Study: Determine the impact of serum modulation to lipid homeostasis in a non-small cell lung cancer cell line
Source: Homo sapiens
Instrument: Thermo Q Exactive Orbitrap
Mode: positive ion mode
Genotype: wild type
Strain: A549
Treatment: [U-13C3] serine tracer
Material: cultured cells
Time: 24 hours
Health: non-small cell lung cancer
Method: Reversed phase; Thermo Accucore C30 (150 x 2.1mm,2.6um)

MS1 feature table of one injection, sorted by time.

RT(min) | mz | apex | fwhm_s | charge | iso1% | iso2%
17.70 | 848.513 | 1.1e5 | 9 | - | - | -
17.70 | 241.101 | 1.0e5 | 3 | - | - | -
17.71 | 636.495 | 2.4e5 | 6 | - | - | -
17.71 | 757.542 | 2.0e5 | 5 | - | - | -
17.71 | 897.621 | 1.4e5 | 3 | - | - | -
17.71 | 885.618 | 1.4e5 | 22 | - | - | -
17.71 | 1172.837 | 1.2e5 | 4 | - | - | -
17.71 | 572.306 | 1.2e5 | 6 | - | - | -
17.71 | 926.267 | 1.1e5 | 5 | - | - | -
17.72 | 549.486 | 4.2e5 | 7 | 1 | 54 | -
17.72 | 714.493 | 1.9e5 | 10 | - | - | -
17.72 | 753.523 | 1.5e5 | 5 | - | - | -
17.72 | 756.040 | 1.2e5 | 6 | - | - | -
17.73 | 556.406 | 3.3e5 | 1038 | - | - | -
17.74 | 818.427 | 2.3e5 | 37 | - | - | -
17.74 | 777.232 | 1.6e5 | 42 | 1 | 61 | -
17.74 | 885.543 | 1.3e5 | 5 | - | - | -
17.74 | 806.060 | 1.3e5 | 6 | - | - | -
17.74 | 477.477 | 1.3e5 | 4 | - | - | -
17.74 | 686.181 | 1.0e5 | 7 | - | - | -
17.75 | 712.487 | 2.4e5 | 8 | 1 | 67 | -
17.75 | 357.066 | 1.9e5 | 18 | - | - | -
17.75 | 1161.343 | 1.3e5 | 3 | - | - | -
17.75 | 541.290 | 1.1e5 | 7 | - | - | -
17.75 | 408.222 | 1.0e5 | 5 | - | - | -
17.75 | 768.041 | 5.6e5 | 14 | - | - | -
17.75 | 788.555 | 2.5e5 | 9 | - | - | -
17.75 | 884.615 | 2.3e5 | 27 | - | - | -
17.75 | 798.528 | 1.7e5 | 16 | - | - | -
17.75 | 556.172 | 1.6e5 | 9 | - | - | -
17.75 | 388.393 | 1.5e5 | 38 | - | - | -
17.75 | 906.668 | 1.1e5 | 9 | - | - | -
17.75 | 816.503 | 1.1e5 | 5 | - | - | -
17.75 | 997.669 | 1.0e5 | 6 | - | - | -
17.75 | 779.576 | 8.9e4 | 6 | - | - | -
17.76 | 770.061 | 3.1e5 | 10 | - | - | -
17.76 | 336.310 | 1.7e5 | 11 | - | - | -
17.76 | 489.054 | 1.6e5 | 15 | - | - | -
17.76 | 795.066 | 1.6e5 | 11 | - | - | -
17.76 | 360.361 | 1.1e5 | 10 | - | - | -
17.77 | 356.068 | 2.6e5 | 16 | - | - | -
17.77 | 781.050 | 2.5e5 | 14 | - | - | -
17.77 | 501.382 | 1.8e5 | 49 | - | - | -
17.77 | 1123.827 | 1.3e5 | 5 | - | - | -
17.78 | 892.295 | 4.0e5 | 7 | 1 | 80 | 52
17.78 | 415.126 | 3.6e5 | 30 | 1 | 24 | -
17.78 | 728.559 | 1.6e5 | 9 | - | - | -
17.78 | 593.157 | 1.6e5 | 8 | - | - | -
17.78 | 694.328 | 1.6e5 | 21 | - | - | -
17.78 | 863.563 | 1.5e5 | 6 | - | - | -
17.78 | 350.325 | 1.4e5 | 6 | - | - | -
17.78 | 268.977 | 1.3e5 | 15 | - | - | -
17.78 | 595.159 | 1.3e5 | 5 | - | - | -
17.78 | 367.268 | 1.3e5 | 19 | - | - | -
17.78 | 528.373 | 1.2e5 | 19 | - | - | -
17.78 | 596.221 | 1.2e5 | 12 | - | - | -
17.78 | 443.339 | 9.5e4 | 3 | - | - | -
17.78 | 763.580 | 8.6e4 | 6 | - | - | -
17.79 | 736.583 | 3.0e5 | 11 | 1 | 61 | -
17.79 | 696.475 | 2.6e5 | 5 | 1 | 49 | -
17.79 | 382.279 | 2.4e5 | 29 | - | - | -
17.79 | 996.665 | 1.9e5 | 9 | - | - | -
17.79 | 662.510 | 1.7e5 | 9 | - | - | -
17.79 | 731.067 | 1.7e5 | 7 | - | - | -
17.79 | 755.576 | 1.7e5 | 7 | - | - | -
17.79 | 590.227 | 1.4e5 | 9 | - | - | -
17.79 | 754.062 | 1.3e5 | 5 | - | - | -
17.79 | 319.283 | 1.3e5 | 14 | - | - | -
17.79 | 520.394 | 1.2e5 | 4 | - | - | -
17.79 | 797.566 | 9.9e4 | 6 | - | - | -
17.79 | 369.427 | 9.9e4 | 4 | - | - | -
17.79 | 332.330 | 9.1e4 | 4 | - | - | -
17.80 | 762.501 | 5.7e5 | 6 | 1 | 51 | 64
17.80 | 637.183 | 2.1e5 | 6 | - | - | -
17.80 | 415.036 | 1.9e5 | 9 | - | - | -
17.80 | 598.628 | 1.6e5 | 9 | - | - | -
17.80 | 839.552 | 1.4e5 | 10 | - | - | -
17.80 | 638.214 | 1.3e5 | 12 | - | - | -
17.80 | 470.259 | 1.2e5 | 25 | - | - | -
17.81 | 738.501 | 5.6e5 | 15 | 1 | 54 | -
17.81 | 730.064 | 1.7e5 | 6 | - | - | -
17.81 | 285.009 | 1.4e5 | 5 | - | - | -
17.81 | 519.137 | 1.0e5 | 6 | - | - | -
17.81 | 760.198 | 9.7e4 | 7 | - | - | -
17.82 | 623.309 | 2.5e5 | 11 | - | - | -
17.82 | 675.506 | 1.8e5 | 22 | - | - | -
17.82 | 931.527 | 1.4e5 | 6 | - | - | -
17.82 | 549.414 | 9.0e4 | 7 | - | - | -
17.82 | 882.596 | 8.8e4 | 10 | - | - | -
17.83 | 909.545 | 6.1e5 | 6 | 1 | 57 | 18
17.83 | 444.419 | 4.2e5 | 6 | 1 | 34 | -
17.83 | 805.322 | 4.0e5 | 6 | - | - | -
17.83 | 715.545 | 4.0e5 | 9 | - | - | -
17.83 | 741.560 | 2.8e5 | 15 | - | - | -
17.83 | 788.596 | 2.5e5 | 12 | - | - | -
17.83 | 848.628 | 1.9e5 | 39 | - | - | -
17.83 | 820.603 | 1.9e5 | 11 | - | - | -
17.83 | 409.382 | 1.8e5 | 5 | - | - | -
17.83 | 924.268 | 1.6e5 | 17 | - | - | -
17.83 | 925.269 | 1.5e5 | 34 | - | - | -
17.83 | 896.295 | 1.3e5 | 7 | - | - | -
17.83 | 834.219 | 1.3e5 | 3 | - | - | -
17.83 | 666.529 | 7.9e4 | 4 | - | - | -
17.84 | 600.467 | 1.3e5 | 25 | - | - | -
17.84 | 366.372 | 9.1e4 | 8 | - | - | -
17.84 | 275.257 | 9.0e4 | 8 | - | - | -
17.85 | 910.630 | 4.0e5 | 10 | 1 | 55 | -
17.85 | 754.571 | 3.7e5 | 11 | - | - | -
17.85 | 427.392 | 1.5e5 | 3 | - | - | -
17.85 | 810.277 | 1.4e5 | 4 | - | - | -
17.85 | 694.520 | 1.4e5 | 8 | - | - | -
17.85 | 793.494 | 1.2e5 | 5 | - | - | -
17.86 | 788.293 | 2.9e5 | 4 | - | - | -
17.86 | 804.490 | 1.6e5 | 14 | - | - | -
17.86 | 299.200 | 1.2e5 | 6 | - | - | -
17.87 | 780.586 | 3.9e5 | 12 | 1 | 54 | -
17.87 | 762.599 | 2.1e5 | 9 | - | - | -
17.87 | 550.217 | 2.0e5 | 10 | - | - | -
17.87 | 772.575 | 1.4e5 | 3 | - | - | -
17.87 | 930.603 | 1.4e5 | 5 | - | - | -
17.87 | 484.347 | 1.2e5 | 7 | - | - | -
17.88 | 638.606 | 4.7e5 | 7 | 1 | 36 | -
17.88 | 750.539 | 2.2e5 | 5 | - | - | -
17.88 | 497.456 | 2.1e5 | 4 | - | - | -
17.88 | 812.557 | 2.1e5 | 8 | 1 | 56 | -
17.88 | 532.492 | 1.8e5 | 5 | - | - | -
17.88 | 823.542 | 1.6e5 | 7 | - | - | -
17.88 | 712.488 | 1.6e5 | 6 | - | - | -
17.88 | 731.583 | 1.3e5 | 4 | - | - | -
17.88 | 537.448 | 1.3e5 | 5 | - | - | -
17.88 | 778.230 | 1.2e5 | 11 | - | - | -
17.88 | 313.273 | 8.6e4 | 6 | - | - | -
17.89 | 810.500 | 2.7e5 | 7 | 1 | 61 | -
17.89 | 509.503 | 2.3e5 | 14 | 1 | 43 | -
17.90 | 783.070 | 9.1e4 | 4 | - | - | -
17.91 | 822.541 | 3.0e5 | 11 | - | - | -
17.91 | 814.559 | 2.2e5 | 6 | - | - | -
17.91 | 512.415 | 1.3e5 | 15 | - | - | -
17.91 | 556.296 | 8.3e4 | 5 | - | - | -
17.91 | 726.561 | 7.9e4 | 4 | - | - | -
17.92 | 620.565 | 6.1e5 | 7 | 1 | 45 | -
17.92 | 846.598 | 2.6e5 | 14 | - | - | -
17.92 | 818.565 | 1.7e5 | 10 | - | - | -
17.93 | 764.533 | 1.3e5 | 9 | - | - | -
17.94 | 739.571 | 2.1e5 | 7 | - | - | -
17.94 | 241.101 | 1.1e5 | 6 | - | - | -
17.94 | 546.486 | 1.1e5 | 2 | - | - | -
17.94 | 838.570 | 8.7e4 | 4 | - | - | -
17.94 | 603.534 | 3.1e5 | 10 | - | - | -
17.94 | 865.526 | 1.8e5 | 21 | - | - | -
17.94 | 847.601 | 1.8e5 | 9 | - | - | -
17.95 | 297.082 | 3.6e5 | 42 | - | - | -
17.95 | 763.529 | 3.4e5 | 12 | - | - | -
17.95 | 281.050 | 2.1e5 | 32 | - | - | -
17.95 | 787.518 | 2.1e5 | 16 | - | - | -
17.95 | 524.503 | 1.9e5 | 6 | - | - | -
17.95 | 506.493 | 1.6e5 | 6 | - | - | -
17.95 | 789.544 | 1.3e5 | 7 | - | - | -
17.95 | 760.485 | 1.2e5 | 5 | - | - | -
17.95 | 522.507 | 1.0e5 | 10 | - | - | -
17.95 | 763.558 | 9.8e4 | 5 | - | - | -
17.95 | 789.575 | 9.6e4 | 6 | - | - | -
17.95 | 615.449 | 8.9e4 | 7 | - | - | -
17.96 | 762.527 | 4.0e5 | 9 | - | - | -
17.96 | 813.546 | 2.0e5 | 6 | - | - | -
17.96 | 704.210 | 1.6e5 | 52 | - | - | -
17.96 | 590.229 | 1.4e5 | 7 | - | - | -
17.96 | 326.128 | 1.1e5 | 7 | - | - | -
17.96 | 851.250 | 1.0e5 | 7 | - | - | -
17.96 | 700.519 | 9.4e4 | 2 | - | - | -
17.96 | 872.556 | 9.0e4 | 3 | - | - | -
17.96 | 645.273 | 8.7e4 | 3 | - | - | -
17.96 | 892.542 | 8.7e4 | 10 | - | - | -
17.96 | 832.322 | 8.6e4 | 3 | - | - | -
17.97 | 736.526 | 5.7e5 | 6 | 1 | 48 | -
17.97 | 704.594 | 4.0e5 | 4 | - | - | -
17.97 | 702.588 | 2.8e5 | 4 | - | - | -
17.97 | 882.598 | 2.3e5 | 14 | - | - | -
17.97 | 672.495 | 2.2e5 | 5 | - | - | -
17.97 | 881.594 | 1.4e5 | 5 | - | - | -
17.97 | 604.538 | 1.3e5 | 6 | - | - | -
17.97 | 406.138 | 1.2e5 | 17 | - | - | -
17.97 | 209.080 | 9.9e4 | 5 | - | - | -
17.97 | 666.638 | 9.6e4 | 7 | - | - | -
17.98 | 601.519 | 2.8e5 | 7 | - | - | -
17.98 | 812.541 | 2.4e5 | 6 | - | - | -
17.98 | 788.541 | 1.1e5 | 4 | - | - | -
17.98 | 329.156 | 1.1e5 | 8 | - | - | -
17.98 | 285.100 | 9.6e4 | 12 | - | - | -
17.99 | 236.112 | 3.8e5 | 47 | - | - | -
17.99 | 360.323 | 2.6e5 | 15 | - | - | -
17.99 | 266.159 | 2.1e5 | 46 | - | - | -
17.99 | 858.584 | 2.0e5 | 9 | - | - | -
17.99 | 864.524 | 1.6e5 | 21 | - | - | -
17.99 | 322.174 | 1.3e5 | 10 | - | - | -
17.99 | 659.528 | 8.6e4 | 7 | - | - | -
18.00 | 705.365 | 4.6e5 | 5 | 1 | 26 | -
18.00 | 630.509 | 4.5e5 | 6 | 1 | 48 | -
18.00 | 764.519 | 3.1e5 | 10 | - | - | -
18.00 | 698.265 | 2.6e5 | 3 | - | - | -
18.00 | 463.130 | 2.3e5 | 42 | - | - | -
18.00 | 724.569 | 1.5e5 | 8 | - | - | -
18.00 | 503.107 | 1.5e5 | 9 | - | - | -
18.00 | 726.576 | 1.5e5 | 4 | - | - | -
18.00 | 728.558 | 1.4e5 | 11 | - | - | -
18.00 | 520.435 | 1.3e5 | 4 | - | - | -
18.00 | 283.069 | 1.3e5 | 18 | - | - | -
18.00 | 552.273 | 1.3e5 | 8 | - | - | -
18.00 | 522.203 | 1.2e5 | 9 | - | - | -
18.00 | 635.464 | 1.2e5 | 5 | - | - | -
18.00 | 1194.816 | 1.2e5 | 7 | - | - | -
18.00 | 372.318 | 1.1e5 | 11 | - | - | -
18.00 | 332.330 | 9.7e4 | 7 | - | - | -
18.01 | 712.525 | 6.2e5 | 12 | 1 | 42 | -
18.01 | 720.365 | 5.9e5 | 5 | 1 | 30 | -
18.01 | 379.237 | 5.3e5 | 16 | 1 | 36 | -
18.01 | 642.323 | 3.1e5 | 1023 | - | - | -
18.01 | 480.156 | 3.0e5 | 51 | 1 | 34 | -
18.01 | 594.160 | 2.3e5 | 10 | - | - | -
18.01 | 250.086 | 2.1e5 | 34 | - | - | -
18.01 | 254.161 | 1.7e5 | 31 | - | - | -
18.01 | 701.333 | 1.6e5 | 3 | - | - | -
18.01 | 269.153 | 1.5e5 | 13 | - | - | -
18.01 | 997.642 | 1.3e5 | 3 | - | - | -
18.01 | 269.189 | 1.2e5 | 11 | - | - | -
18.01 | 505.508 | 1.2e5 | 13 | - | - | -
18.01 | 477.477 | 1.2e5 | 13 | - | - | -
18.01 | 756.326 | 1.1e5 | 3 | - | - | -
18.01 | 311.164 | 1.1e5 | 6 | - | - | -
18.01 | 283.169 | 1.0e5 | 5 | - | - | -
18.02 | 848.270 | 3.8e5 | 6 | 1 | 75 | 53
18.02 | 324.201 | 2.4e5 | 57 | - | - | -
18.02 | 883.600 | 1.8e5 | 10 | - | - | -
18.02 | 654.640 | 1.5e5 | 9 | - | - | -
18.02 | 299.200 | 1.5e5 | 13 | - | - | -
18.02 | 837.535 | 1.4e5 | 7 | - | - | -
18.02 | 355.368 | 1.3e5 | 13 | - | - | -
18.02 | 310.143 | 1.3e5 | 22 | - | - | -
18.02 | 542.390 | 1.2e5 | 5 | - | - | -
18.02 | 531.407 | 1.2e5 | 18 | - | - | -
18.02 | 463.375 | 1.1e5 | 10 | - | - | -
18.02 | 336.325 | 1.0e5 | 11 | - | - | -
18.02 | 321.315 | 9.7e4 | 8 | - | - | -
18.02 | 441.393 | 9.6e4 | 7 | - | - | -
18.03 | 271.169 | 2.8e5 | 31 | - | - | -
18.03 | 315.195 | 1.8e5 | 18 | - | - | -
18.03 | 780.212 | 1.8e5 | 9 | - | - | -
18.03 | 378.211 | 1.3e5 | 16 | - | - | -
18.03 | 842.302 | 1.2e5 | 5 | - | - | -
18.04 | 404.388 | 3.1e5 | 5 | - | - | -
18.04 | 368.388 | 2.8e5 | 9 | - | - | -
18.04 | 712.337 | 1.9e5 | 53 | - | - | -
18.04 | 844.224 | 1.9e5 | 7 | - | - | -
18.04 | 509.475 | 1.6e5 | 14 | - | - | -
18.04 | 408.222 | 1.2e5 | 8 | - | - | -
18.04 | 1036.262 | 1.2e5 | 8 | - | - | -
18.04 | 651.555 | 9.7e4 | 2 | - | - | -
18.04 | 223.096 | 9.5e4 | 13 | - | - | -
18.05 | 656.525 | 6.2e5 | 5 | 1 | 44 | 32
18.05 | 699.514 | 3.1e5 | 12 | - | - | -
18.05 | 372.100 | 1.8e5 | 45 | - | - | -
18.05 | 385.273 | 1.7e5 | 9 | - | - | -
18.05 | 972.249 | 1.7e5 | 9 | - | - | -
18.05 | 334.185 | 1.6e5 | 13 | - | - | -
18.05 | 672.540 | 1.5e5 | 21 | - | - | -
18.05 | 859.328 | 1.3e5 | 6 | - | - | -
18.05 | 240.232 | 1.1e5 | 5 | - | - | -
18.05 | 364.260 | 1.0e5 | 5 | - | - | -
18.06 | 792.490 | 5.4e5 | 8 | 1 | 53 | 25
18.06 | 419.315 | 2.1e5 | 10 | - | - | -
18.06 | 756.589 | 1.8e5 | 21 | 1 | 61 | -
18.06 | 481.443 | 1.8e5 | 16 | - | - | -
18.06 | 329.210 | 1.2e5 | 9 | - | - | -
18.06 | 401.268 | 9.5e4 | 3 | - | - | -
18.07 | 343.295 | 1.6e5 | 47 | - | - | -
18.07 | 399.250 | 1.3e5 | 32 | - | - | -
18.07 | 333.299 | 1.2e5 | 6 | - | - | -
18.07 | 788.058 | 1.1e5 | 5 | - | - | -
18.07 | 381.297 | 9.6e4 | 6 | - | - | -
18.07 | 493.458 | 9.4e4 | 5 | - | - | -
18.08 | 322.077 | 1.9e5 | 51 | - | - | -
18.08 | 267.171 | 1.6e5 | 329 | - | - | -
18.08 | 700.518 | 1.6e5 | 6 | - | - | -
18.08 | 428.409 | 1.5e5 | 10 | - | - | -
18.08 | 716.200 | 1.3e5 | 8 | - | - | -
18.08 | 556.296 | 1.1e5 | 5 | - | - | -
18.09 | 554.176 | 5.5e5 | 511 | - | - | -
18.09 | 299.061 | 4.5e5 | 51 | - | - | -
18.09 | 853.529 | 1.8e5 | 11 | - | - | -
18.09 | 630.191 | 1.7e5 | 34 | - | - | -
18.09 | 556.172 | 1.7e5 | 35 | - | - | -
18.09 | 285.184 | 1.7e5 | 38 | - | - | -
18.09 | 411.383 | 1.5e5 | 19 | - | - | -
18.09 | 235.118 | 1.3e5 | 4 | - | - | -
18.09 | 827.512 | 1.3e5 | 8 | - | - | -
18.09 | 468.389 | 1.3e5 | 38 | - | - | -
18.09 | 322.185 | 1.2e5 | 12 | - | - | -
18.09 | 892.542 | 1.0e5 | 4 | - | - | -
18.09 | 512.379 | 9.7e4 | 6 | - | - | -
18.10 | 1339.780 | 5.0e5 | 6 | 1 | 91 | 41
18.10 | 703.213 | 2.2e5 | 30 | - | - | -
18.10 | 769.594 | 2.1e5 | 5 | - | - | -
18.10 | 798.531 | 2.0e5 | 6 | - | - | -
18.10 | 373.097 | 1.6e5 | 30 | - | - | -
18.10 | 836.539 | 1.6e5 | 18 | - | - | -
18.10 | 371.326 | 1.4e5 | 27 | - | - | -
18.10 | 1100.274 | 1.3e5 | 11 | - | - | -
18.10 | 552.273 | 1.3e5 | 2 | - | - | -
18.10 | 450.233 | 1.1e5 | 10 | - | - | -
18.11 | 630.331 | 1.8e5 | 27 | - | - | -
18.11 | 633.524 | 1.8e5 | 7 | - | - | -
18.11 | 912.285 | 1.4e5 | 9 | - | - | -
18.11 | 318.190 | 1.0e5 | 19 | - | - | -
18.11 | 596.327 | 9.9e4 | 7 | - | - | -
18.12 | 338.217 | 1.6e5 | 33 | - | - | -
18.12 | 763.561 | 1.4e5 | 8 | - | - | -
18.12 | 350.326 | 1.2e5 | 11 | - | - | -
18.12 | 645.272 | 9.0e4 | 9 | - | - | -
18.13 | 670.186 | 5.0e5 | 8 | 1 | 54 | 31
18.13 | 1000.787 | 4.7e5 | 7 | 1 | 79 | 28
18.13 | 873.622 | 3.9e5 | 5 | 1 | 51 | -
18.13 | 731.492 | 3.0e5 | 7 | - | - | -
18.13 | 694.496 | 2.5e5 | 6 | - | - | -
18.13 | 707.491 | 2.3e5 | 6 | - | - | -
18.13 | 736.608 | 2.1e5 | 11 | - | - | -
18.13 | 826.509 | 2.1e5 | 12 | - | - | -
18.13 | 1325.898 | 2.0e5 | 4 | - | - | -
18.13 | 776.595 | 2.0e5 | 7 | - | - | -
18.13 | 894.256 | 1.6e5 | 5 | - | - | -
18.13 | 1383.951 | 1.5e5 | 3 | - | - | -
18.13 | 596.566 | 1.4e5 | 5 | - | - | -
18.13 | 888.442 | 1.4e5 | 13 | - | - | -
18.13 | 367.268 | 1.3e5 | 18 | - | - | -
18.13 | 372.318 | 1.2e5 | 17 | - | - | -
18.13 | 906.671 | 1.2e5 | 7 | - | - | -
18.13 | 1396.001 | 8.9e4 | 4 | - | - | -
18.14 | 736.543 | 5.7e5 | 9 | 1 | 53 | -
18.14 | 646.581 | 4.9e5 | 5 | 1 | 52 | -
18.14 | 1347.879 | 3.7e5 | 5 | 1 | 109 | 42
18.14 | 795.596 | 3.1e5 | 12 | - | - | -
18.14 | 769.587 | 2.5e5 | 14 | - | - | -
18.14 | 667.448 | 2.3e5 | 6 | - | - | -
18.14 | 821.610 | 1.5e5 | 6 | - | - | -
18.14 | 248.058 | 1.4e5 | 17 | - | - | -
18.14 | 1042.688 | 9.7e4 | 4 | - | - | -
18.14 | 726.462 | 4.0e5 | 7 | 1 | 46 | -
18.14 | 911.283 | 3.1e5 | 9 | - | - | -
18.14 | 383.140 | 2.1e5 | 6 | - | - | -
18.14 | 913.279 | 1.5e5 | 3 | - | - | -
18.14 | 649.500 | 1.4e5 | 3 | - | - | -
18.14 | 858.278 | 1.3e5 | 4 | - | - | -
18.14 | 590.228 | 1.3e5 | 10 | - | - | -
18.14 | 387.135 | 1.2e5 | 5 | - | - | -
18.14 | 889.580 | 1.1e5 | 6 | - | - | -
18.15 | 930.605 | 3.5e5 | 5 | 1 | 65 | 23
18.15 | 439.203 | 2.2e5 | 7 | - | - | -
18.15 | 722.526 | 2.2e5 | 7 | - | - | -
18.15 | 251.046 | 1.8e5 | 6 | - | - | -
18.15 | 233.036 | 1.6e5 | 3 | - | - | -
18.15 | 737.611 | 1.3e5 | 5 | - | - | -
18.15 | 596.222 | 1.2e5 | 17 | - | - | -
18.15 | 549.535 | 1.0e5 | 13 | - | - | -
18.16 | 629.550 | 2.3e5 | 7 | 1 | 56 | -
18.16 | 778.589 | 2.3e5 | 7 | 1 | 53 | -
18.16 | 762.559 | 1.8e5 | 7 | - | - | -
18.16 | 1355.001 | 1.4e5 | 5 | 1 | 77 | -
18.16 | 680.654 | 1.4e5 | 9 | - | - | -
18.16 | 512.415 | 1.4e5 | 14 | - | - | -
18.17 | 715.544 | 3.7e5 | 9 | - | - | -
18.17 | 818.569 | 3.2e5 | 7 | 1 | 52 | -
18.17 | 648.496 | 2.6e5 | 6 | - | - | -
18.17 | 1380.007 | 1.5e5 | 6 | - | - | -
18.17 | 563.503 | 1.5e5 | 6 | - | - | -
18.17 | 911.561 | 1.3e5 | 5 | - | - | -
18.17 | 561.560 | 1.2e5 | 6 | - | - | -
18.18 | 812.508 | 1.6e5 | 4 | - | - | -
18.18 | 292.133 | 1.3e5 | 6 | - | - | -
18.18 | 556.441 | 1.0e5 | 9 | - | - | -
18.18 | 791.592 | 9.8e4 | 8 | - | - | -
18.19 | 810.502 | 1.8e5 | 5 | - | - | -
18.19 | 650.644 | 1.7e5 | 11 | - | - | -
18.19 | 495.233 | 1.1e5 | 9 | - | - | -
18.19 | 999.289 | 1.0e5 | 6 | - | - | -
18.19 | 848.515 | 9.9e4 | 5 | - | - | -
18.19 | 340.357 | 8.5e4 | 7 | - | - | -
18.20 | 535.433 | 4.5e5 | 5 | 1 | 40 | -
18.20 | 610.613 | 4.4e5 | 7 | 1 | 35 | -
18.20 | 568.534 | 4.4e5 | 5 | 1 | 32 | -
18.20 | 815.575 | 3.3e5 | 10 | - | - | -
18.20 | 848.612 | 2.7e5 | 10 | - | - | -
18.20 | 563.576 | 2.5e5 | 8 | - | - | -
18.20 | 762.601 | 1.9e5 | 6 | - | - | -
18.20 | 657.528 | 1.3e5 | 3 | - | - | -
18.20 | 326.128 | 1.2e5 | 7 | - | - | -
18.20 | 275.257 | 1.0e5 | 6 | - | - | -
18.20 | 503.107 | 9.7e4 | 3 | - | - | -
18.21 | 530.477 | 6.1e5 | 6 | 1 | 32 | -
18.21 | 580.602 | 4.4e5 | 8 | - | - | -
18.21 | 753.519 | 1.3e5 | 4 | - | - | -
18.21 | 615.568 | 9.6e4 | 4 | - | - | -
